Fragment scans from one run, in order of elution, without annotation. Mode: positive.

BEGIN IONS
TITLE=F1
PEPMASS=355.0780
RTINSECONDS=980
73.0508 100
74.0517 18
87.0486 19
88.0264 22
222.9410 30
250.9747 88
251.9625 9
252.9535 64
253.9660 19
267.0042 48
267.0225 15
267.9956 20
268.9878 21
272.0396 12
END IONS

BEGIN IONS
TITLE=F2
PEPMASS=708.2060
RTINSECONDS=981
418.2617 2
474.3237 5
706.2043 4
708.2002 100
END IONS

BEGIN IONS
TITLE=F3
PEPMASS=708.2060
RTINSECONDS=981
362.1931 1
418.2633 2
474.3182 4
475.3180 1
706.1995 2
708.1999 100
END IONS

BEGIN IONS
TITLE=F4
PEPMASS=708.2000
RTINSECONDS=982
474.3191 5
530.3892 1
706.2009 2
708.1996 100
END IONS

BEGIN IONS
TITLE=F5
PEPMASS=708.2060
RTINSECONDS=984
200.0688 1
418.2567 2
474.3289 3
475.3292 2
478.0542 1
706.1974 4
708.2004 100
END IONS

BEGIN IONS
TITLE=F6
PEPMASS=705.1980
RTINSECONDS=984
705.2013 100
END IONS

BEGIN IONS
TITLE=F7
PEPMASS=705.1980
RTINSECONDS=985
704.5156 1
705.2006 100
705.5148 1
END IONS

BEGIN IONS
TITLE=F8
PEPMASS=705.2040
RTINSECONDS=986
267.0191 1
495.2669 1
543.4172 1
705.2016 100
END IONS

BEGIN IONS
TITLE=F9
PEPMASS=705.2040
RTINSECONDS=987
254.9721 1
265.1017 1
268.0793 1
329.9788 1
356.0636 1
639.1881 1
705.2010 100
END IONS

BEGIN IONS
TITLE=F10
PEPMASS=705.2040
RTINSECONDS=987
268.9952 1
283.0520 1
305.2821 1
331.2777 1
389.2025 1
396.8075 1
403.1540 1
442.1803 1
508.4695 1
530.9091 1
653.7827 1
654.9515 1
701.5872 1
705.2026 100
END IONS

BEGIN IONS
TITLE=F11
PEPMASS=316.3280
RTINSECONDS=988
70.0687 15
71.0692 11
85.1061 4
88.0790 100
102.0966 6
106.0883 69
107.0958 6
118.9061 3
135.0904 4
173.9789 5
178.1003 4
226.2267 4
298.3142 5
316.3294 67
END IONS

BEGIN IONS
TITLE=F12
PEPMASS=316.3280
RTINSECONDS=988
58.0775 4
70.0687 13
71.0898 7
85.1073 6
88.0784 90
97.1128 3
102.0945 4
103.0981 6
106.0907 60
196.0910 4
207.0785 6
259.1037 4
298.3268 8
316.3289 100
END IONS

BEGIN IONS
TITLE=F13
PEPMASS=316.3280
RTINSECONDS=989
70.0661 50
71.0901 10
85.1030 6
88.0797 83
89.0845 8
102.0960 9
106.0900 65
107.0922 5
130.9727 5
212.1121 8
237.1173 5
254.2901 5
298.3185 30
316.3278 100
END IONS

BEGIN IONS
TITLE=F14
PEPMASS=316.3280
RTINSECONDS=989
70.0686 17
85.1069 5
88.0785 100
100.9644 5
102.0915 5
105.0755 6
105.1032 3
106.0907 54
107.0912 4
144.0891 5
236.1065 3
298.3181 24
299.3123 5
316.3273 45
END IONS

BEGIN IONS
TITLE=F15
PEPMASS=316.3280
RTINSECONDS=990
70.0682 40
71.0872 12
85.1052 13
88.0785 100
102.0948 15
106.0897 94
107.0912 10
130.9299 5
236.1143 7
254.2887 5
272.3019 7
298.3156 36
305.1182 7
316.3299 88
END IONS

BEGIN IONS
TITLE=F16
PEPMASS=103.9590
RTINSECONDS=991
65.0395 100
77.0390 32
79.0589 38
80.0511 14
85.0833 10
92.0536 22
93.0607 58
END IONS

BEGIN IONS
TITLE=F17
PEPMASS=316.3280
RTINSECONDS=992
70.0633 9
70.0701 5
88.0791 80
89.0801 5
102.0964 22
106.0884 69
236.1139 6
272.2951 6
278.1520 5
298.3139 20
298.3376 7
299.3150 8
300.3222 7
316.3248 100
END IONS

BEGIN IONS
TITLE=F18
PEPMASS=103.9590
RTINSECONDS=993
65.0409 65
66.0500 12
67.0580 78
78.0340 12
79.0599 12
81.0596 12
91.0513 14
91.0579 44
92.0524 100
93.0572 47
END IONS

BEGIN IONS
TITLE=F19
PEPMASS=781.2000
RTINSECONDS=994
781.2002 100
781.5455 1
END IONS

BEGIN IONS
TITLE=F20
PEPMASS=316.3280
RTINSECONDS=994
70.0689 30
71.0898 12
85.1065 8
88.0800 68
89.0802 14
102.0941 18
106.0901 55
213.1145 19
214.1074 5
236.1085 6
262.1292 9
278.1364 5
298.3144 51
316.3252 100
END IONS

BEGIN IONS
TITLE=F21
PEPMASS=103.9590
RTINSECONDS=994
65.0428 49
68.0508 7
77.0420 13
78.0372 6
78.0494 7
79.0558 12
80.0518 12
89.0446 6
92.0531 100
92.0827 7
93.0579 35
END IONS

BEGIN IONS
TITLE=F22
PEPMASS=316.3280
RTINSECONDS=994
70.0667 12
88.0781 80
102.0938 23
106.0877 75
164.8963 7
212.0992 4
235.1052 7
249.1109 8
254.2833 4
271.2189 4
272.2887 5
298.3166 23
299.3271 8
316.3284 100
END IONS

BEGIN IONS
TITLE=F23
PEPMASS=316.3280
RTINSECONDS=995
70.0687 29
85.1056 11
88.0789 100
89.0780 6
102.0926 24
103.0962 4
106.0901 77
155.8057 5
213.1262 3
254.2854 4
272.3039 10
298.3185 34
299.3131 3
316.3272 92
END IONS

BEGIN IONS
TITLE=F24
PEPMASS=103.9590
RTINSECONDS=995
65.0401 32
67.0448 24
68.0548 16
77.0434 37
78.0362 22
79.0603 11
80.0537 21
92.0529 100
93.0574 77
END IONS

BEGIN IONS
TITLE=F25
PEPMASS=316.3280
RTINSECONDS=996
70.0685 31
71.0721 8
85.1028 7
88.0797 91
102.0964 8
106.0895 81
144.1105 5
197.0953 4
208.0850 4
214.1241 6
261.2924 5
298.3143 34
299.3186 6
316.3267 100
END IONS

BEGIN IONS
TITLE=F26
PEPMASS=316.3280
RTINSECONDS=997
70.0683 26
71.0883 5
85.1040 4
88.0792 78
89.0811 5
102.0932 8
106.0901 71
139.0320 5
213.1226 8
237.1159 8
278.1421 4
290.2909 5
298.3192 26
316.3306 100
END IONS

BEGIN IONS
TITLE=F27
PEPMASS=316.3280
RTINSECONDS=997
70.0677 19
88.0793 77
89.0829 6
102.0915 5
106.0885 44
107.0919 7
187.8772 3
199.0799 4
212.1073 4
237.1177 4
267.0536 3
272.3007 5
298.3199 14
316.3268 100
END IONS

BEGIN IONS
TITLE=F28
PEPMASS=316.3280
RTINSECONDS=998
70.0715 18
86.0596 6
88.0791 100
88.8605 5
89.0806 11
102.0951 10
106.0895 76
213.1163 5
237.1124 7
254.2898 4
256.2832 5
272.3024 9
298.3147 33
316.3279 80
END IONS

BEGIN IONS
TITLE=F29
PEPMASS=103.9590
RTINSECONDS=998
65.0408 100
74.0191 9
77.0424 17
78.0369 19
79.0532 26
80.0539 10
81.0693 9
92.0539 81
93.0602 94
END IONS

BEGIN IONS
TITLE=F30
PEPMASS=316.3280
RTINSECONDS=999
70.0331 3
70.0676 21
88.0786 72
89.0820 7
102.0971 26
106.0911 87
212.1067 5
222.0972 5
254.2951 4
272.3037 4
298.3059 23
298.3257 11
299.3223 5
316.3297 100
END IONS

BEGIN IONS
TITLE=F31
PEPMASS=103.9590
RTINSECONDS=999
65.0416 43
67.0578 28
77.0420 80
78.0445 24
79.0554 16
80.0539 26
92.0531 73
93.0601 100
END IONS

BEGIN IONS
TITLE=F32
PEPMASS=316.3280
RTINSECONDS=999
70.0690 25
71.0734 5
71.0874 4
86.0620 7
86.1063 5
88.0781 87
89.0842 4
102.0957 16
106.0897 66
236.1089 6
278.1430 26
298.3172 29
299.3091 4
316.3285 100
END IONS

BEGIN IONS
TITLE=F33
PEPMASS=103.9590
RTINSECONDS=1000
65.0430 78
66.0479 24
67.0568 19
77.0392 48
77.0481 12
79.0582 27
80.0537 10
82.0538 8
91.0546 21
92.0523 100
93.0607 59
END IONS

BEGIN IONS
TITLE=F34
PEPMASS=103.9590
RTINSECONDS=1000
66.0502 43
67.0576 13
76.0232 12
77.0378 50
78.0488 7
79.0433 9
79.0540 37
80.0484 9
91.0576 14
91.1017 13
92.0532 100
93.0602 52
93.1049 6
END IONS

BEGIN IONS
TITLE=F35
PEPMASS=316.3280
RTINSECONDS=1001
70.0492 3
70.0698 13
85.1073 4
88.0788 88
102.0932 20
106.0895 53
213.1210 5
236.1024 3
254.2860 4
270.2759 4
272.2960 10
298.3164 34
299.3134 4
316.3282 100
END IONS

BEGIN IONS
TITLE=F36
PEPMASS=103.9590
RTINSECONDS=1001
64.0266 9
65.0424 100
66.0477 12
67.0579 36
78.0467 7
79.0573 14
80.0543 17
89.0388 8
91.0558 8
92.0544 48
93.0620 61
END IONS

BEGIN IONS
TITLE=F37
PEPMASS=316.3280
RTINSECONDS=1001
70.0681 16
71.0870 2
84.0835 4
85.1015 3
88.0787 72
102.0945 18
106.0893 43
107.0899 3
135.1088 3
212.1057 2
254.2919 2
298.3141 19
299.3197 6
316.3274 100
END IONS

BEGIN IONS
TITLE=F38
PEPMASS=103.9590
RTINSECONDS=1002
65.0416 34
66.0512 12
77.0428 28
78.0373 12
79.0537 13
80.0534 7
92.0518 100
93.0607 74
END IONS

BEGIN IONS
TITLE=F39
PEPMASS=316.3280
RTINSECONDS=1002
70.0684 28
85.0962 3
85.1032 6
88.0783 69
102.0945 17
106.0892 69
213.1189 4
237.1192 3
254.2945 4
272.3024 5
298.3004 8
298.3170 20
302.2845 2
316.3272 100
END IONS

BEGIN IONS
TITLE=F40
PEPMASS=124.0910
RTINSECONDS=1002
66.0348 4
66.9465 5
72.0829 10
83.0645 30
107.0636 11
124.0914 100
END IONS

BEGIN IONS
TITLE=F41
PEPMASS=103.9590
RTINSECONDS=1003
65.0394 85
65.0633 4
67.0428 5
77.0425 21
78.0355 9
79.0550 5
81.0706 11
88.0664 12
89.0347 5
92.0527 100
92.9059 5
93.0602 44
END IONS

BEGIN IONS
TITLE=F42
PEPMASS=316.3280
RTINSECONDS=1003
70.0683 21
71.0899 4
85.1041 6
88.0785 72
102.0938 26
106.0896 55
196.7705 5
237.1208 3
254.2990 4
272.2961 3
272.3132 5
298.3186 31
299.3217 11
316.3270 100
END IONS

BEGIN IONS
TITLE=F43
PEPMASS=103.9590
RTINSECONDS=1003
63.0306 6
65.0411 70
66.0442 6
66.0529 11
67.0517 10
67.0566 17
67.0602 5
77.0427 49
79.0562 10
80.0537 13
81.0772 7
89.0427 15
92.0517 100
93.0601 34
END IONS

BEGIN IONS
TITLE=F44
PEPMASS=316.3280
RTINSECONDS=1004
70.0682 32
71.0731 4
71.0902 6
88.0780 96
89.0805 5
102.0956 21
106.0893 66
107.0950 5
118.9106 6
272.3049 5
298.3174 33
299.3228 5
300.7335 4
316.3277 100
END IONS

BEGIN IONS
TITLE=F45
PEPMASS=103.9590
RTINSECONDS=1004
65.0420 46
66.0451 27
67.0563 10
77.0420 24
78.0363 4
79.0573 10
80.0498 13
92.0526 100
93.0598 62
END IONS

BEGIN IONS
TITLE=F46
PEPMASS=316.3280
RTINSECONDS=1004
68.0512 4
70.0691 28
88.0786 41
89.0810 6
102.0948 17
106.0895 47
107.0920 4
237.1161 4
254.2887 4
272.3026 12
298.2989 6
298.3169 30
299.3264 5
316.3259 100
END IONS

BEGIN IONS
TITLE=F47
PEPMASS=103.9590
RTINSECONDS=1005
64.0399 8
65.0427 43
66.0490 6
67.0450 7
67.0619 9
76.0385 10
77.0429 14
78.0331 7
78.0458 10
79.0561 20
80.0520 13
92.0543 100
93.0616 70
END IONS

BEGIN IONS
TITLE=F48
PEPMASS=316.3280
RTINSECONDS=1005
70.0683 22
71.0715 2
85.1029 5
88.0791 73
89.0854 2
102.0946 9
106.0900 53
213.1216 7
237.1282 3
261.0976 2
272.3011 3
298.3214 16
299.3214 3
316.3269 100
END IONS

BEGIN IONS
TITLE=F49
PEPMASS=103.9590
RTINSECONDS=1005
65.0408 57
67.0630 33
68.0562 39
77.0422 33
78.0389 44
79.0597 19
80.0524 14
89.0436 17
91.0413 14
92.0528 100
93.0537 25
93.0629 42
END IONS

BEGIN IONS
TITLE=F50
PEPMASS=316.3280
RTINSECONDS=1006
70.0683 30
85.1044 4
86.0586 5
86.1078 5
88.0791 65
102.0954 10
106.0892 60
107.0745 5
213.1161 5
237.1178 6
254.2832 6
298.3188 34
299.3190 5
316.3268 100
END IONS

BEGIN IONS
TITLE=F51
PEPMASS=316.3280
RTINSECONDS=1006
70.0691 32
87.0453 3
88.0793 100
89.0821 7
102.0948 20
103.0915 3
106.0894 43
109.1106 3
203.9486 6
214.1229 3
236.1065 6
237.1150 12
298.3145 11
316.3265 49
END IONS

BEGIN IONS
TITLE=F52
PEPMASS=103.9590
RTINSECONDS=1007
65.0414 76
66.0448 8
67.0573 38
77.0477 8
78.0421 9
79.0574 24
80.0520 9
92.0527 100
93.0552 7
93.0635 34
END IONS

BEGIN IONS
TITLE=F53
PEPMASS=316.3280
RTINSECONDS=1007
70.0671 17
86.0625 8
88.0786 98
89.0820 5
102.0963 14
106.0908 64
107.0979 8
118.9143 4
132.0855 5
237.1246 6
238.1174 4
298.2922 10
298.3195 24
316.3271 100
END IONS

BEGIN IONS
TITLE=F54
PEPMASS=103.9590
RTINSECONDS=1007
61.0117 9
64.0246 9
65.0406 12
66.0494 9
67.0462 11
77.0421 19
79.0607 20
92.0519 100
93.0619 88
END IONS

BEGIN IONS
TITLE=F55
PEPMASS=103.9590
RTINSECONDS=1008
65.0425 54
66.0484 17
78.0360 8
78.0445 20
79.0590 14
80.0509 20
91.0488 30
92.0523 100
93.0054 16
93.0541 13
END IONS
